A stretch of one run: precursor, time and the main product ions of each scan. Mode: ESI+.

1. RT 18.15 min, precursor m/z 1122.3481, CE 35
- (991.3569;241)
- (990.1731;999)
- (899.1732;56)
- (890.1814;289)
- (878.2516;192)
- (858.1561;95)
- (790.0524;67)
- (778.2562;180)
- (766.1986;42)
- (758.1222;45)
- (678.3065;53)
- (667.2078;55)

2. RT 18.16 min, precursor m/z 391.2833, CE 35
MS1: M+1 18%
- (386.3086;116)
- (382.4598;71)
- (373.9651;218)
- (369.8528;82)
- (363.8370;103)
- (351.0971;124)
- (346.9608;109)
- (303.1421;71)
- (280.2481;313)
- (279.2990;159)
- (184.1483;46)
- (166.8478;60)
- (150.0847;577)
- (149.0538;999)

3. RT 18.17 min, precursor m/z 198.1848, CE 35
- (180.0945;331)
- (128.1228;212)
- (121.1169;592)
- (114.0760;333)
- (111.0402;318)
- (107.1056;569)
- (100.0206;440)
- (96.8976;999)
- (95.0207;439)
- (93.0064;354)
- (82.9948;939)
- (80.9431;755)
- (79.0795;240)
- (68.9697;428)

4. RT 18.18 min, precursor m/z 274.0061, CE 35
- (257.9421;46)
- (256.9769;45)
- (256.1194;438)
- (251.0298;131)
- (245.9432;198)
- (232.9188;999)
- (230.9679;94)
- (228.9107;53)
- (217.0470;46)
- (189.0046;52)
- (159.1988;73)
- (157.1620;79)
- (94.9222;103)

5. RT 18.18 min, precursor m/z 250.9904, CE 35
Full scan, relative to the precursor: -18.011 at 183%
- (235.0401;141)
- (233.0719;999)
- (227.9798;101)
- (222.9156;89)
- (209.9497;262)
- (209.0771;96)
- (205.0418;42)
- (180.0223;94)
- (174.8978;237)
- (137.0912;41)
- (136.0773;118)
- (117.0631;49)

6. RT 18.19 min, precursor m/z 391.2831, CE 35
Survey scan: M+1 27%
- (376.9867;89)
- (375.1668;148)
- (374.0597;134)
- (351.0079;240)
- (347.0411;162)
- (345.8189;65)
- (302.9155;71)
- (300.9018;65)
- (279.9511;252)
- (271.1642;93)
- (167.9470;69)
- (167.0393;233)
- (150.0223;350)
- (149.0550;999)

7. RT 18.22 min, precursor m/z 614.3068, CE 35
- (606.9854;695)
- (595.6069;999)
- (575.4044;210)
- (574.0533;661)
- (572.8582;750)
- (570.6621;271)
- (568.4940;194)
- (557.7523;357)
- (555.5037;261)
- (544.0505;697)
- (533.9075;240)
- (524.0975;286)
- (417.3425;183)
- (307.8008;176)

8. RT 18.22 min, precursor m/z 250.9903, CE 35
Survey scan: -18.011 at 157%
- (235.0856;134)
- (232.8774;999)
- (228.0442;42)
- (227.0224;81)
- (222.8380;45)
- (209.9590;272)
- (208.9057;283)
- (206.9849;97)
- (205.1326;90)
- (195.0827;85)
- (179.9204;84)
- (175.1365;128)
- (137.0254;96)
- (135.9423;65)

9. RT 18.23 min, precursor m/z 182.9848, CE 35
- (141.8846;999)

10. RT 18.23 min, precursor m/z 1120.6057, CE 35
- (1102.2679;999)
- (990.1904;482)
- (877.9313;688)
- (766.2521;161)

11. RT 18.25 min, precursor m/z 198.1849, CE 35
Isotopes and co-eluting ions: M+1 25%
- (180.0427;322)
- (156.9909;258)
- (128.0620;308)
- (121.0839;434)
- (114.0982;294)
- (111.0643;459)
- (107.0488;654)
- (100.0221;306)
- (96.9648;999)
- (95.0216;504)
- (92.9548;475)
- (83.0549;899)
- (81.0196;482)
- (69.0368;360)

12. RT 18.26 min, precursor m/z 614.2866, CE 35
- (597.1230;290)
- (595.9173;999)
- (587.8034;639)
- (573.2241;167)
- (569.0380;420)
- (568.1702;734)
- (534.3947;419)
- (518.0229;200)
- (357.2149;757)

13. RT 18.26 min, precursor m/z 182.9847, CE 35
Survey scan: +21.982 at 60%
- (141.8578;999)

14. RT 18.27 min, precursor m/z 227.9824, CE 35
- (210.0554;109)
- (186.8783;999)

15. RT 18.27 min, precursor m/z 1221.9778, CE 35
- (1091.1460;106)
- (1090.1058;999)
- (1070.0977;60)
- (990.0281;736)
- (979.3328;125)
- (978.1641;343)
- (890.0328;176)
- (879.1649;95)
- (878.1062;438)
- (866.0341;100)
- (858.0785;83)
- (778.2825;151)
- (766.1332;101)
- (754.0302;59)

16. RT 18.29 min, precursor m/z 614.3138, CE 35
- (599.1221;449)
- (597.0783;695)
- (595.8922;999)
- (590.3733;378)
- (577.5900;425)
- (572.7516;224)
- (570.0000;304)
- (568.1047;242)
- (552.6839;113)
- (534.6823;113)
- (518.3166;142)
- (486.1519;515)
- (465.0228;272)
- (385.9785;256)

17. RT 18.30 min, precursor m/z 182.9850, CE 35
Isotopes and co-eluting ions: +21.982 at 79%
- (141.8694;999)

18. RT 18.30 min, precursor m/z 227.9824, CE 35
- (210.0092;72)
- (186.8994;999)

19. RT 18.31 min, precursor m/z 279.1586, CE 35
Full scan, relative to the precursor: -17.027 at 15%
- (260.8170;181)
- (237.8671;335)
- (233.1407;72)
- (221.2760;45)
- (204.9808;999)
- (201.2115;53)
- (167.0363;264)
- (149.0340;364)

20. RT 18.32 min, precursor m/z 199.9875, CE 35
- (182.1019;69)
- (158.9742;999)

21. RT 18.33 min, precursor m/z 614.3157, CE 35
- (604.8419;436)
- (596.9732;765)
- (596.1158;118)
- (587.6617;360)
- (585.8788;124)
- (571.3124;380)
- (569.8555;147)
- (567.9299;999)
- (558.5683;140)
- (516.3937;128)
- (493.1732;187)
- (478.8511;199)
- (467.8809;96)
- (286.9929;114)

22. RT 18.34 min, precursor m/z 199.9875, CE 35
- (182.0884;47)
- (158.9426;999)

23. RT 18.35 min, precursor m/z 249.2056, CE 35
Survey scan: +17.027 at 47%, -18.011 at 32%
- (231.1560;119)
- (229.0027;48)
- (221.1664;79)
- (209.0832;44)
- (207.9995;126)
- (207.2099;46)
- (202.9370;97)
- (193.1459;58)
- (175.0492;55)
- (173.0351;999)
- (116.9774;116)
- (114.8869;250)
- (100.9485;117)

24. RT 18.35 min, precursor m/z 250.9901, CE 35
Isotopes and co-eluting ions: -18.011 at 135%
- (236.1062;63)
- (234.9635;123)
- (233.0041;999)
- (227.8001;71)
- (222.8772;96)
- (209.9376;259)
- (208.9186;256)
- (180.0214;137)
- (174.9180;236)
- (136.9547;70)
- (135.9810;48)
- (116.9664;77)

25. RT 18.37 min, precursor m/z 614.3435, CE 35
- (596.7204;778)
- (595.6716;999)
- (589.8027;89)
- (588.3541;202)
- (585.7462;317)
- (572.8984;269)
- (570.0445;320)
- (568.0064;179)
- (525.8969;47)
- (357.3792;150)

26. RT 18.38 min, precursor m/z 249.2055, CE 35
- (231.1372;261)
- (221.1431;63)
- (208.0380;88)
- (203.1871;45)
- (193.2110;80)
- (191.2273;56)
- (174.9753;81)
- (173.0301;999)
- (116.9203;83)
- (114.9586;371)

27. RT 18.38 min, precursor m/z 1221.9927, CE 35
- (1091.0585;116)
- (1090.1665;999)
- (990.2128;761)
- (978.1216;338)
- (890.1931;130)
- (878.9541;76)
- (878.0782;158)
- (858.0331;45)
- (850.1826;53)
- (778.1460;173)
- (666.1708;64)
- (654.4779;65)
- (554.0984;44)

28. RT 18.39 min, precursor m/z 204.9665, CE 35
- (189.9280;886)
- (187.0391;748)
- (181.9289;253)
- (176.9654;395)
- (164.0047;999)
- (162.9848;504)
- (161.0002;540)
- (158.9348;881)
- (149.0255;255)
- (147.0483;40)
- (135.0487;145)
- (132.9291;216)
- (131.1082;43)
- (121.0340;40)

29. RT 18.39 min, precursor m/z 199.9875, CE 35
- (182.0077;72)
- (158.8687;999)

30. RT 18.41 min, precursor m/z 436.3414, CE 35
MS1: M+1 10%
- (417.8255;40)
- (391.1597;999)
- (278.8578;61)

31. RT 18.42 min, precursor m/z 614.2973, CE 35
- (596.9609;692)
- (595.8759;851)
- (594.7663;407)
- (593.7144;805)
- (590.1668;601)
- (588.7492;999)
- (573.0293;627)
- (570.5524;324)
- (568.3614;968)
- (561.5938;863)
- (560.9725;337)
- (549.2654;586)
- (491.2713;757)
- (456.2816;677)

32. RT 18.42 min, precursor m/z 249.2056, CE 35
- (231.0234;203)
- (221.0206;54)
- (208.0525;89)
- (193.0896;71)
- (174.9075;50)
- (173.0192;999)
- (116.9893;111)
- (114.9517;234)

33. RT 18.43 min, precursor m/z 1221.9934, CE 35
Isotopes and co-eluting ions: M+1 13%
- (1090.0603;999)
- (990.1451;348)
- (979.2391;45)
- (978.1742;162)
- (969.8000;44)
- (890.1702;73)
- (879.2356;43)
- (878.1489;141)
- (778.2189;111)

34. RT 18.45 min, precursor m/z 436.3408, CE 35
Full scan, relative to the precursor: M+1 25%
- (391.1652;999)

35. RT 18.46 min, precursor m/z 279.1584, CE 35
- (261.0404;211)
- (237.8365;238)
- (204.9261;999)
- (204.2346;100)
- (166.9493;140)
- (149.0403;291)

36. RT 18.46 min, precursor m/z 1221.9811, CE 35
- (1091.2983;91)
- (1090.1744;999)
- (990.1797;542)
- (978.0062;278)
- (890.1959;182)
- (878.1409;193)
- (778.0867;81)
- (766.0286;62)

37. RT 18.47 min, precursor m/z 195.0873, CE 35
- (176.8478;492)
- (151.0817;58)
- (138.0283;999)
- (133.0842;53)

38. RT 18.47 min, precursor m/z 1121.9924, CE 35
- (991.0039;191)
- (990.1592;999)
- (891.1658;71)
- (890.1818;387)
- (879.1188;181)
- (878.1803;488)
- (791.1377;58)
- (779.3023;42)
- (778.2996;181)
- (766.1124;69)
- (665.9528;49)

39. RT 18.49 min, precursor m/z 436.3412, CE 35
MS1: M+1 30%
- (419.1331;67)
- (418.1567;64)
- (407.9351;40)
- (391.2093;999)
- (278.9957;52)

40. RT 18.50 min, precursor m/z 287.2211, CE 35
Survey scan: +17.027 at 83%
- (270.9758;208)
- (270.1075;105)
- (269.1334;999)
- (246.9805;126)
- (245.8934;170)
- (243.0973;117)
- (241.1944;78)
- (225.0610;366)
- (222.9270;347)
- (213.1389;76)
- (203.2385;125)
- (199.2241;210)
- (187.2071;140)
- (124.9330;109)

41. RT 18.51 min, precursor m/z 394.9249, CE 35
- (382.8231;81)
- (379.0995;123)
- (376.7632;646)
- (374.4425;126)
- (353.9258;999)
- (351.8604;80)
- (349.2140;537)
- (338.9448;239)
- (338.3145;238)
- (308.2209;142)
- (265.1790;61)
- (255.2898;84)
- (225.0967;65)
- (159.0665;109)

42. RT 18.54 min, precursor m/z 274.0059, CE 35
- (265.2584;137)
- (256.9374;102)
- (255.9989;555)
- (255.1318;128)
- (233.0110;999)
- (216.9675;57)
- (214.0192;99)
- (207.1425;54)
- (203.0599;136)
- (185.9601;51)
- (174.1523;43)
- (171.0976;44)
- (163.1286;78)
- (149.1767;228)

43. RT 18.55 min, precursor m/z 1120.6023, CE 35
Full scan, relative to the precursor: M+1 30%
- (1067.0525;763)
- (990.0078;791)
- (890.3173;537)
- (878.3347;844)
- (767.1434;205)
- (666.1113;999)
- (441.9715;339)

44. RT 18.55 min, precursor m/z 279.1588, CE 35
- (260.9881;275)
- (237.8451;426)
- (235.0945;55)
- (204.8373;999)
- (166.9703;256)
- (149.0516;269)

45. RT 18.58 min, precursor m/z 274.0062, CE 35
- (264.1456;45)
- (250.8872;168)
- (232.8991;999)
- (230.8904;56)
- (228.9577;48)
- (228.0246;102)
- (215.1396;162)
- (200.0407;90)
- (185.2261;210)
- (176.1951;60)
- (162.9066;126)
- (149.0526;157)
- (144.8630;57)
- (121.0147;47)

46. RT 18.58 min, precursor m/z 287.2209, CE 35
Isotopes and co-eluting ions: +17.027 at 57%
- (271.1331;142)
- (269.8995;60)
- (269.0481;999)
- (268.2873;248)
- (245.9717;170)
- (245.1207;105)
- (229.1460;122)
- (225.0256;96)
- (223.0939;152)
- (217.0164;77)
- (199.2215;101)
- (160.9825;181)
- (154.0370;66)
- (125.0286;59)

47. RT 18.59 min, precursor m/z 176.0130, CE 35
- (157.9193;999)
- (155.0621;78)
- (148.9514;72)
- (147.8796;121)
- (136.8333;42)
- (134.9890;702)
- (133.9906;50)
- (132.8812;107)
- (132.0445;63)
- (129.9841;59)

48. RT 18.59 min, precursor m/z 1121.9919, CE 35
- (991.2930;122)
- (990.1218;999)
- (890.1328;335)
- (879.1124;57)
- (878.1417;258)
- (790.3907;45)
- (779.1425;46)
- (778.1219;65)
- (666.1447;117)

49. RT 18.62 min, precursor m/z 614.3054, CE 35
- (595.9948;472)
- (595.2554;75)
- (585.8438;237)
- (578.0692;241)
- (572.9918;950)
- (563.7603;999)
- (553.0734;169)
- (551.0671;140)
- (542.9254;135)
- (523.6289;133)
- (484.9703;283)
- (478.1733;80)
- (393.1495;248)

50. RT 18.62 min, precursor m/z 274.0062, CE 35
- (257.0191;49)
- (256.0699;999)
- (255.0713;593)
- (247.0524;49)
- (232.9202;670)
- (231.1163;56)
- (230.0393;66)
- (227.9739;132)
- (225.9635;73)
- (212.0671;51)
- (200.2231;112)
- (195.1668;53)
- (171.1181;125)
- (105.0845;65)

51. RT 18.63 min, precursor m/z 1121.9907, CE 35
- (1075.3123;41)
- (991.1729;218)
- (990.1764;999)
- (970.2964;87)
- (890.1219;358)
- (879.1268;67)
- (878.1531;232)
- (790.0852;86)
- (779.0545;96)
- (778.1637;387)
- (767.0401;41)
- (666.8599;42)
- (666.0970;77)
- (553.9849;46)

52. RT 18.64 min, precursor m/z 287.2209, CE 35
- (271.1029;166)
- (269.9590;98)
- (269.1808;999)
- (259.2204;88)
- (246.0059;87)
- (244.7250;83)
- (225.0499;319)
- (222.8420;237)
- (213.1026;138)
- (199.1348;256)
- (189.1134;102)
- (187.0922;117)
- (163.1744;82)
- (124.9822;168)

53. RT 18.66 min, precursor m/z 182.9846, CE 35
- (141.9374;999)

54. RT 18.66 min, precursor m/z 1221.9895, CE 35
- (1091.1641;95)
- (1090.1992;999)
- (991.0818;62)
- (990.1271;684)
- (978.2354;186)
- (959.4215;46)
- (890.1949;208)
- (879.2247;53)
- (878.2469;371)
- (866.2906;51)
- (778.0896;101)
- (766.0348;127)
- (666.1332;59)
- (614.3691;51)

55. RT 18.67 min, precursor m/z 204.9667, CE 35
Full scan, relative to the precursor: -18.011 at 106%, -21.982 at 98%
- (189.9765;999)
- (186.9540;727)
- (182.0174;178)
- (177.0096;768)
- (164.0048;971)
- (163.0395;341)
- (160.9735;407)
- (158.9215;796)
- (149.0208;356)
- (146.8811;92)
- (134.8742;150)
- (132.9780;194)
- (106.9718;80)
- (95.0008;168)

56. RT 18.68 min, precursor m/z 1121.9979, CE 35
- (991.2025;286)
- (990.0898;999)
- (971.4706;42)
- (970.3639;58)
- (891.0942;45)
- (890.1659;360)
- (879.2047;46)
- (878.2046;320)
- (778.0397;101)
- (767.0844;43)
- (766.2136;59)
- (758.0206;40)
- (666.0582;41)

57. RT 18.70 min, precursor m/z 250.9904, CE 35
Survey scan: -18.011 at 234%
- (235.8424;41)
- (234.8595;84)
- (233.0379;999)
- (227.7388;52)
- (210.0853;223)
- (208.9900;145)
- (204.8616;65)
- (180.1213;129)
- (175.0822;154)
- (135.9956;164)
- (117.1182;49)
- (98.8941;44)

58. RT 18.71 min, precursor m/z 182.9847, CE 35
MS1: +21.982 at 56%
- (141.8594;999)

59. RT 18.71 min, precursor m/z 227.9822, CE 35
- (210.0216;92)
- (186.9317;999)

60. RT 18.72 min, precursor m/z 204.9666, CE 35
- (190.0111;391)
- (189.1233;199)
- (186.8670;555)
- (181.8487;324)
- (179.0547;80)
- (177.0834;257)
- (163.9689;785)
- (163.1345;423)
- (160.9806;572)
- (158.9123;999)
- (149.0169;262)
- (135.1428;56)
- (132.9889;268)
- (114.0402;54)

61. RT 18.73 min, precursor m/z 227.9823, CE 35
- (209.9774;96)
- (186.9113;999)

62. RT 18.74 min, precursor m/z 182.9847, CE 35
- (141.8873;999)

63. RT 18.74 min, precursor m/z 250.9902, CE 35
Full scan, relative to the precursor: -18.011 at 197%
- (234.7557;127)
- (232.9842;999)
- (227.8433;61)
- (209.9926;183)
- (208.9368;118)
- (204.9341;61)
- (194.0947;46)
- (191.2205;56)
- (180.1318;74)
- (174.9363;186)
- (148.9174;44)
- (137.0896;58)
- (136.1204;116)
- (116.8519;87)

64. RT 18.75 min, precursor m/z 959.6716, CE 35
- (941.4187;297)
- (916.8624;607)
- (897.4797;999)
- (886.6207;900)

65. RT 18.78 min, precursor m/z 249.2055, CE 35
- (232.9598;58)
- (231.0955;244)
- (208.1520;50)
- (203.1534;55)
- (172.9707;999)
- (117.0595;107)
- (114.9139;234)
- (101.0275;61)

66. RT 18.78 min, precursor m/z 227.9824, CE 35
- (210.0385;168)
- (186.9531;999)

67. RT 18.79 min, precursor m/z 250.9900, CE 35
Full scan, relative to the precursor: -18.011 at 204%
- (236.0310;43)
- (235.0683;85)
- (233.0405;999)
- (223.0668;41)
- (210.0735;284)
- (209.0069;216)
- (205.1935;42)
- (181.1062;108)
- (180.1460;149)
- (174.9703;312)
- (173.8886;62)
- (136.9408;51)
- (136.1779;104)
- (117.0267;151)

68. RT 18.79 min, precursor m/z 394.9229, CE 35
- (386.8283;555)
- (384.8477;303)
- (380.9720;319)
- (377.0494;536)
- (376.3546;278)
- (358.9706;504)
- (353.9214;999)
- (350.9221;273)
- (349.4289;467)
- (348.2106;321)
- (332.9861;198)
- (311.1599;198)
- (278.2969;337)
- (145.0017;211)

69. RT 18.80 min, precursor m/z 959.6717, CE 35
- (941.5701;541)
- (896.7746;332)
- (829.8474;999)

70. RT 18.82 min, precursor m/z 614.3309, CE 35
- (612.7430;56)
- (605.7369;266)
- (596.6443;86)
- (595.5236;442)
- (591.1682;92)
- (579.0015;59)
- (577.8215;320)
- (575.8872;54)
- (568.1942;999)
- (525.6368;356)
- (479.4777;265)

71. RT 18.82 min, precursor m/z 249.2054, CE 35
- (231.0167;296)
- (207.9963;66)
- (203.1539;104)
- (193.0630;103)
- (175.0857;90)
- (173.0015;999)
- (134.9401;43)
- (116.9790;123)
- (115.0759;333)
- (100.9029;58)

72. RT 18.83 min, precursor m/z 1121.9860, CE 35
- (991.1770;196)
- (990.0959;999)
- (890.9603;80)
- (890.0646;303)
- (879.2592;84)
- (878.2025;375)
- (778.1625;243)

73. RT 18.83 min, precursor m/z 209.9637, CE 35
- (191.9034;999)
- (169.0084;53)

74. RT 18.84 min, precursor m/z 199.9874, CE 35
- (181.9214;110)
- (158.9459;999)

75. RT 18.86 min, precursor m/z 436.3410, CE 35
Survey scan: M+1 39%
- (418.9685;59)
- (417.9356;56)
- (391.2437;999)

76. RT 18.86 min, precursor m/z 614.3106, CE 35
- (604.8304;827)
- (600.5939;276)
- (596.8936;757)
- (596.0981;745)
- (578.1548;706)
- (569.8354;926)
- (568.0528;224)
- (559.0394;224)
- (552.6607;642)
- (551.0026;610)
- (534.7196;637)
- (510.3865;999)
- (479.0666;931)
- (256.1398;332)

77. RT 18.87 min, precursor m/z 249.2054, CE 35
- (230.9917;246)
- (221.0477;99)
- (207.9776;77)
- (203.0125;72)
- (193.0645;106)
- (175.1369;61)
- (173.1122;999)
- (116.9548;115)
- (114.9659;328)
- (100.9980;65)

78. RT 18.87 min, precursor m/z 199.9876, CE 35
- (182.0815;76)
- (158.9198;999)
- (111.0968;51)

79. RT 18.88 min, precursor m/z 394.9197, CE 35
- (376.8542;718)
- (366.7343;314)
- (353.9860;999)
- (350.9349;482)
- (350.2995;586)
- (348.7491;573)
- (301.3748;152)
- (292.8980;129)
- (282.7757;422)
- (265.1447;257)
- (248.2319;160)
- (199.2420;234)
- (160.2023;138)
- (148.9901;224)

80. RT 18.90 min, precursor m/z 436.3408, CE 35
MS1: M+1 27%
- (418.3269;81)
- (391.1150;999)
- (390.4667;147)
- (279.0219;47)
- (148.9642;58)

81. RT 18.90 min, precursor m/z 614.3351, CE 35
- (595.8265;999)
- (586.5991;305)
- (572.6086;706)
- (570.4971;585)
- (568.9861;502)
- (567.7599;426)
- (563.0971;323)
- (554.4846;205)
- (534.1558;267)
- (533.3966;641)
- (522.2667;524)
- (405.1870;287)
- (359.2711;299)
- (312.0953;194)

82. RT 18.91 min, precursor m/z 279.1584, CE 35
- (261.0736;180)
- (237.9028;301)
- (232.9875;66)
- (204.8420;999)
- (167.0354;220)
- (149.0147;293)

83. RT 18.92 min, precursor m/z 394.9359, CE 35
- (380.1887;232)
- (376.7870;999)
- (370.0575;156)
- (358.7741;177)
- (353.7986;760)
- (349.2165;217)
- (348.3304;226)
- (320.7466;319)
- (310.9216;397)
- (292.9457;213)
- (283.0346;154)
- (264.1393;150)
- (151.1357;258)
- (146.9301;261)

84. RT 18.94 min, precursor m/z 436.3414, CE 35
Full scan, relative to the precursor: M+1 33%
- (391.0184;999)
- (149.0104;44)

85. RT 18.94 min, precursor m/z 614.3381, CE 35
- (605.8290;899)
- (597.1614;470)
- (596.4696;999)
- (591.4865;120)
- (572.8890;136)
- (569.6541;273)
- (568.4144;502)
- (542.8406;173)
- (539.9896;136)
- (525.9331;219)
- (485.1599;127)
- (478.8664;238)
- (459.4645;300)
- (443.1291;519)

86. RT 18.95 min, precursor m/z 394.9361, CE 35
- (388.9285;121)
- (380.1137;137)
- (379.0476;98)
- (377.4236;89)
- (376.8133;393)
- (374.7266;128)
- (353.9411;999)
- (350.0227;193)
- (283.3312;127)
- (280.8054;118)
- (264.9098;169)
- (243.2371;96)
- (203.2607;87)
- (162.9690;120)

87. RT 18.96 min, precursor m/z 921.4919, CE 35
- (906.3689;266)
- (905.6797;131)
- (903.8205;416)
- (903.1612;172)
- (878.5615;151)
- (790.4870;999)
- (789.7829;351)
- (689.9340;108)
- (678.0685;671)
- (454.7982;675)

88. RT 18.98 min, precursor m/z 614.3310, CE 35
- (605.1375;692)
- (603.8986;487)
- (599.0062;503)
- (597.0798;999)
- (594.8816;226)
- (590.3387;142)
- (572.8957;438)
- (569.2347;360)
- (555.2066;148)
- (512.8242;142)
- (472.1684;121)
- (454.8206;184)
- (437.9932;166)
- (411.4741;452)

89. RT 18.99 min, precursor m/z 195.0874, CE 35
- (176.8984;557)
- (162.9971;40)
- (151.1051;44)
- (138.0014;999)
- (133.0645;41)
- (89.0629;57)

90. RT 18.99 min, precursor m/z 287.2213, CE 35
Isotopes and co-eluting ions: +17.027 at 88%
- (270.0281;239)
- (269.1405;999)
- (263.9135;82)
- (259.1079;234)
- (244.9716;102)
- (241.0287;172)
- (229.1938;102)
- (226.9576;205)
- (225.0344;604)
- (222.9809;429)
- (210.9756;92)
- (198.9040;119)
- (188.9555;108)
- (161.0782;106)

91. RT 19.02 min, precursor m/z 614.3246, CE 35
- (599.8160;666)
- (597.6166;60)
- (596.8583;456)
- (594.7685;175)
- (585.8411;612)
- (578.6964;90)
- (570.7581;105)
- (569.1266;357)
- (568.3447;999)
- (554.8362;304)
- (473.5389;338)
- (402.2378;585)
- (367.1719;233)
- (269.1950;735)

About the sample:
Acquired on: LTQ-FT (Thermo Fisher Scientific)
Run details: blank injection
Dataset: LC-MS analysis of parsley
